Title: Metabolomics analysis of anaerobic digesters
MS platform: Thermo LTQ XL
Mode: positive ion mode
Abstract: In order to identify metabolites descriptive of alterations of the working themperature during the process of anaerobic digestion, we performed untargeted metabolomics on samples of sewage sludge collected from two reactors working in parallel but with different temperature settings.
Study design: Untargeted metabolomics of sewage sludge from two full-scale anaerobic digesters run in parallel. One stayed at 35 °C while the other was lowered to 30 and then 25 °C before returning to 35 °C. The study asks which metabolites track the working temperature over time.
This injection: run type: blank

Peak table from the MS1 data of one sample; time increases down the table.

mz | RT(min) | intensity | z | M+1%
464.306 | 10.45 | 6.7e3 | - | -
260.044 | 10.47 | 2.2e4 | - | -
105.042 | 10.47 | 1.9e4 | - | -
274.274 | 10.47 | 9.9e3 | - | -
406.073 | 10.47 | 9.2e3 | - | -
241.528 | 10.47 | 7.4e3 | - | -
124.086 | 10.47 | 7.3e3 | - | -
309.098 | 10.48 | 3.6e4 | - | -
286.097 | 10.48 | 2.3e4 | - | -
164.103 | 10.48 | 2.2e4 | - | -
83.060 | 10.48 | 1.0e4 | - | -
254.156 | 10.50 | 7.3e3 | - | -
270.099 | 10.50 | 6.5e3 | - | -
261.130 | 10.51 | 7.8e3 | - | -
164.106 | 10.53 | 5.0e4 | - | -
158.985 | 10.53 | 1.1e4 | - | -
95.060 | 10.53 | 5.3e3 | - | -
324.077 | 10.54 | 1.4e4 | - | -
98.975 | 10.54 | 1.1e4 | - | -
524.305 | 10.54 | 9.5e3 | - | -
114.091 | 10.56 | 1.5e4 | - | -
288.120 | 10.56 | 1.4e4 | - | -
370.295 | 10.56 | 1.2e4 | - | -
326.067 | 10.59 | 5.9e4 | 1 | 12
239.106 | 10.59 | 3.3e4 | - | -
362.025 | 10.59 | 8.7e3 | - | -
459.136 | 10.59 | 7.8e3 | - | -
66.149 | 10.63 | 9.4e3 | - | -
553.208 | 10.65 | 1.1e4 | - | -
402.047 | 10.65 | 7.5e3 | - | -
120.966 | 10.66 | 2.2e5 | - | -
338.967 | 10.66 | 1.9e4 | - | -
146.094 | 10.66 | 1.6e4 | - | -
56.049 | 10.66 | 9.7e3 | - | -
255.600 | 10.66 | 8.0e3 | - | -
243.287 | 10.66 | 6.2e3 | - | -
507.328 | 10.68 | 2.1e4 | - | -
450.648 | 10.68 | 1.6e4 | - | -
305.087 | 10.68 | 1.3e4 | - | -
286.084 | 10.68 | 1.0e4 | - | -
